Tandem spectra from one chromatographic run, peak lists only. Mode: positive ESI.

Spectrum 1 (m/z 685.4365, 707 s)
683.428:2 685.435:100

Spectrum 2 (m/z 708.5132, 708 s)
439.203:12 440.212:3 495.192:3 495.266:71 496.271:19 551.243:5 551.328:100 552.333:31 553.333:7 607.391:71 608.400:32 609.400:8 663.453:71 664.458:34 665.457:7

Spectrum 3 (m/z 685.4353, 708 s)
685.437:100

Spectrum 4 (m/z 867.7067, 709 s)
319.223:12 320.225:4 549.482:2 565.483:2 585.445:5 613.482:3 639.496:3 867.706:100

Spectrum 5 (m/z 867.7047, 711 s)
319.223:10 320.234:3 549.476:3 550.496:2 585.445:5 639.500:5 867.705:100

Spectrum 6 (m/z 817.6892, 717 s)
109.103:6 323.252:5 495.439:7 521.456:25 522.460:6 523.472:34 524.471:5 547.477:7 549.485:10 561.455:5 563.464:15 575.501:8 577.517:9 589.499:4 591.502:9 617.515:5 815.678:8 817.687:100

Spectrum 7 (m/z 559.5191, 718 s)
557.437:14 559.518:100

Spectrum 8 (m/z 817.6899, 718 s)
323.260:4 496.442:5 521.456:31 522.462:5 523.468:10 524.467:5 539.489:5 547.474:7 549.488:16 561.445:4 575.500:11 576.511:5 589.476:8 591.499:9 814.656:5 815.614:4 815.678:10 817.689:100

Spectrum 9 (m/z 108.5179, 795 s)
57.938:100 72.939:53 87.004:33 88.004:47 90.948:51 96.009:41 97.008:63 99.948:66 100.942:30 101.947:60 106.013:52

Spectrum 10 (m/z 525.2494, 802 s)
110.071:3 122.071:23 123.079:11 124.087:6 139.099:2 144.048:5 154.043:6 221.141:2 243.139:2 253.114:2 265.110:17 283.122:57 284.122:11 285.118:3 386.177:3 404.187:100 405.189:24 406.188:6

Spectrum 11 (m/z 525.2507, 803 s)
122.071:21 123.078:11 124.086:3 139.097:3 144.046:3 154.043:5 167.092:2 238.099:3 265.112:16 266.114:3 283.122:50 284.126:9 285.120:4 386.175:4 387.167:2 404.186:100 405.189:21 406.183:7

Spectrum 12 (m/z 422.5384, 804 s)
131.002:88 149.012:100 164.984:14 167.020:24 377.020:17 393.971:18

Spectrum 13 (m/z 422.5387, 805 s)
131.000:74 149.013:100 167.023:67 297.486:53 307.492:24 309.481:20 317.485:21 318.494:24 337.498:27 376.512:32

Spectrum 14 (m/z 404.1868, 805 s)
116.962:31 122.071:48 123.077:20 130.985:13 134.975:19 144.051:12 164.984:100 243.940:15 246.922:11 247.935:13 265.108:17 283.122:41 308.916:11 353.955:11 393.976:19

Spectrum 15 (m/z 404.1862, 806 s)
116.964:13 122.071:44 123.079:14 134.972:18 144.047:11 146.974:16 154.044:12 164.983:100 166.983:20 188.001:21 283.124:33 351.953:13 393.977:11

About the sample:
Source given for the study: food metagenome
Instrument: maXis
Study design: Untargeted LC-MS/MS metabolomics of non-fermented liquid foods and beverages such as sauces, juices, milks and sodas, from the Global FoodOmics project. Samples are ethanol extracts of diverse food items, with blanks and a standard mix as controls.
Run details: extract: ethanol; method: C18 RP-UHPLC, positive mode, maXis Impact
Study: GFOP - Food - Plate8 normalLQ
Tags: Global FoodOmics, GFOP, food, beverage, liquid, metabolome
